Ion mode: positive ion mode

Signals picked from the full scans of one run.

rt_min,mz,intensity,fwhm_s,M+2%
27.79,139.988,2.7e5,139,-
27.79,244.023,2.4e5,50,-
27.79,342.264,2.2e5,57,-
27.84,531.387,9.8e5,13,-
27.84,199.169,6.1e5,16,-
27.84,297.242,5.7e5,25,-
27.84,575.413,5.6e5,79,-
27.84,301.162,3.9e5,189,-
27.84,217.003,2.8e5,25,-
27.84,195.993,2.5e5,69,-
27.84,228.986,1.8e5,25,-
27.89,311.258,6.4e5,41,-
27.89,553.431,6.1e5,63,-
27.89,236.939,6.0e5,60,-
27.89,249.183,3.0e5,98,-
27.89,461.363,2.0e5,35,-
27.95,509.405,8.1e5,19,-
27.95,227.200,6.1e5,28,-
27.95,597.457,4.8e5,69,-
27.95,223.988,4.3e5,25,-
27.95,239.162,4.1e5,25,-
27.95,243.120,3.8e5,66,-
27.95,239.669,3.7e5,72,-
27.95,285.242,3.6e5,154,-
27.95,307.189,3.1e5,22,-
27.95,263.220,2.9e5,35,-
27.95,389.251,2.6e5,57,-
27.95,213.185,2.6e5,69,-
27.95,256.227,2.3e5,28,-
28.00,224.186,8.0e5,79,-
28.00,239.200,6.1e5,25,-
28.00,271.227,5.9e5,22,-
28.00,169.977,5.6e5,38,-
28.00,532.390,5.1e5,47,-
28.00,293.209,3.4e5,32,-
28.00,333.240,3.3e5,63,-
28.00,572.464,2.7e5,16,-
28.05,269.247,1.2e6,57,-
28.05,488.364,1.1e6,25,-
28.05,283.263,7.7e5,22,-
